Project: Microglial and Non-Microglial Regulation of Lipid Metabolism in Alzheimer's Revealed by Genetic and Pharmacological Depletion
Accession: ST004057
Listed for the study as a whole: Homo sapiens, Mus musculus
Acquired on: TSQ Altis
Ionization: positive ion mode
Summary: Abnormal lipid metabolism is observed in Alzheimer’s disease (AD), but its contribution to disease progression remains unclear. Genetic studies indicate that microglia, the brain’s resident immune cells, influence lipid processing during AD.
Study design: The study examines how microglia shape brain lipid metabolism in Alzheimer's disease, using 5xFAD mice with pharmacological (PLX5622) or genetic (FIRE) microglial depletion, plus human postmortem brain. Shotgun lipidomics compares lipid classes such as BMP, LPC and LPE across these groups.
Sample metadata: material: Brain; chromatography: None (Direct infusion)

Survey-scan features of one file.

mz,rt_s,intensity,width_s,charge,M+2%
604.6,325,2.1e5,10,-,-
959.3,325,1.9e5,7,-,-
877.9,325,1.6e5,15,-,-
985.3,325,1.5e5,16,-,-
969.2,326,3.0e5,9,1,-
955.5,326,2.2e5,6,-,-
933.4,326,2.2e5,10,-,-
845.3,327,2.1e5,10,-,-
915.9,327,2.1e5,20,-,-
720.9,327,2.0e5,7,-,-
903.3,327,1.9e5,12,-,-
827.9,327,1.8e5,9,-,-
987.3,327,1.7e5,6,-,-
619.0,327,2.7e5,11,-,-
913.0,327,2.3e5,18,-,-
881.8,327,2.0e5,7,-,-
993.2,327,1.7e5,14,-,-
986.0,327,1.4e5,6,-,-
619.9,328,1.9e5,4,-,-
957.9,328,1.7e5,17,-,-
616.7,329,3.0e5,6,-,-
701.9,329,2.2e5,5,-,-
922.2,330,2.4e5,3,-,-
938.2,330,2.4e5,7,-,-
626.1,330,2.3e5,21,-,-
903.5,331,3.1e5,39,-,-
632.9,331,2.7e5,11,-,-
705.7,331,2.5e5,10,-,-
652.7,331,2.1e5,8,-,-
975.0,331,1.5e5,20,-,-
662.8,331,2.7e5,9,-,-
620.9,331,2.5e5,10,-,-
844.1,331,2.4e5,6,-,-
673.9,331,2.1e5,9,-,-
953.2,331,1.9e5,5,-,-
919.1,331,1.3e5,4,-,-
881.2,331,1.3e5,6,-,-
689.3,332,3.1e5,17,-,-
608.8,332,2.4e5,8,-,-
653.6,332,2.1e5,4,-,-
